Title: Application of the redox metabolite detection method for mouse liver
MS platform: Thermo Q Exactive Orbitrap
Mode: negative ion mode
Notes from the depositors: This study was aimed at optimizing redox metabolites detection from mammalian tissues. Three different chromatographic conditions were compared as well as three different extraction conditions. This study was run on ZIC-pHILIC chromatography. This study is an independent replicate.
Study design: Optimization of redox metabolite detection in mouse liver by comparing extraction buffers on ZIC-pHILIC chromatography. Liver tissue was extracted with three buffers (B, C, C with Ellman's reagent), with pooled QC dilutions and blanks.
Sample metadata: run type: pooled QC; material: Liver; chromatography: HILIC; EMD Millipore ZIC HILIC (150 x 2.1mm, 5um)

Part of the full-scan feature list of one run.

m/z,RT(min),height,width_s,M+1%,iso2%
108.045,8.64,1.7e4,6,-,-
381.232,8.64,1.7e4,6,-,-
298.028,8.64,1.6e4,15,-,-
299.025,8.66,6.5e4,14,-,-
177.041,8.66,1.3e5,15,-,-
75.009,8.66,9.3e4,60,-,-
387.078,8.66,8.0e4,15,-,-
463.093,8.66,4.5e4,17,-,-
384.104,8.66,4.1e4,12,-,-
266.151,8.66,3.3e4,12,-,-
163.040,8.66,2.9e4,140,-,-
413.092,8.66,2.8e4,9,-,-
219.071,8.66,2.5e4,11,-,-
386.992,8.66,2.3e4,15,-,-
247.063,8.66,2.3e4,8,-,-
148.033,8.66,2.2e4,27,-,-
169.135,8.66,2.1e4,15,-,-
170.082,8.66,2.0e4,11,-,-
238.039,8.66,1.8e4,6,-,-
261.059,8.66,1.7e4,14,-,-
460.331,8.66,1.6e4,6,-,-
141.019,8.66,1.6e4,18,-,-
375.024,8.66,1.6e4,6,-,-
382.104,8.68,8.8e4,12,-,-
298.115,8.68,8.0e4,14,-,-
359.120,8.69,9.3e4,16,-,-
83.014,8.69,5.7e4,9,-,-
310.102,8.69,4.5e4,11,-,-
391.001,8.69,4.1e4,12,-,-
182.010,8.69,2.7e4,12,-,-
310.078,8.69,2.5e4,8,-,-
227.129,8.69,2.3e4,9,-,-
191.067,8.69,2.1e4,8,-,-
207.012,8.69,1.9e4,18,-,-
133.014,8.69,1.9e4,17,-,-
307.084,8.71,3.3e4,18,-,-
292.067,8.71,1.9e4,12,-,-
141.017,8.71,7.7e4,26,-,-
397.018,8.71,6.2e4,15,18,-
306.985,8.71,6.0e4,4,-,-
439.149,8.71,4.8e4,12,-,-
294.135,8.71,3.2e4,3,-,-
416.947,8.71,3.0e4,5,-,-
355.050,8.71,2.8e4,14,-,-
353.200,8.71,2.1e4,22,-,-
426.938,8.71,2.1e4,5,-,-
360.011,8.71,1.9e4,12,-,-
354.076,8.71,1.8e4,5,-,-
397.227,8.71,1.8e4,5,-,-
430.993,8.71,1.8e4,15,-,-
136.974,8.71,1.8e4,8,-,-
388.082,8.71,1.6e4,6,-,-
270.003,8.71,1.6e4,5,-,-
547.168,8.73,9.5e4,11,30,-
348.025,8.74,1.3e5,15,-,-
153.017,8.74,8.5e4,23,-,-
361.007,8.74,7.1e4,13,-,-
99.045,8.74,4.0e4,93,-,-
134.047,8.74,3.8e4,21,-,-
249.171,8.74,3.1e4,9,-,-
187.061,8.74,3.0e4,39,-,-
686.103,8.74,3.0e4,10,-,-
118.966,8.74,2.6e4,21,-,-
353.090,8.74,2.5e4,12,-,-
198.990,8.74,2.5e4,33,-,-
213.150,8.74,2.3e4,12,-,-
337.206,8.74,2.1e4,9,-,-
453.989,8.74,2.0e4,17,-,-
123.045,8.74,1.9e4,14,-,-
253.145,8.74,1.9e4,12,-,-
72.017,8.74,1.7e4,11,-,-
228.000,8.74,1.7e4,5,-,-
353.072,8.76,8.9e4,21,-,-
176.044,8.76,7.0e4,14,-,-
83.014,8.76,6.9e4,5,-,-
334.126,8.76,3.6e4,8,-,-
97.029,8.76,2.9e4,24,-,-
417.188,8.76,2.8e4,11,-,-
546.172,8.76,2.7e4,11,-,-
369.028,8.76,2.5e4,15,-,-
107.934,8.76,2.5e4,39,-,-
109.041,8.76,2.4e4,50,-,-
163.073,8.76,2.3e4,9,-,-
112.040,8.76,2.3e4,24,-,-
166.041,8.76,2.3e4,30,-,-
201.038,8.76,2.3e4,8,-,-
140.035,8.76,2.1e4,8,-,-
360.123,8.76,1.8e4,17,-,-
685.137,8.76,1.8e4,14,-,-
473.240,8.76,1.6e4,17,-,-
369.110,8.78,4.3e4,12,-,-
331.555,8.79,1.1e5,10,-,-
227.992,8.79,8.0e4,16,-,-
282.034,8.79,5.4e4,15,-,-
369.018,8.79,3.8e4,7,-,-
221.182,8.79,3.1e4,5,-,-
111.020,8.79,2.6e4,9,-,-
137.987,8.79,2.5e4,8,-,-
96.009,8.79,2.4e4,23,-,-
121.041,8.79,2.3e4,6,-,-
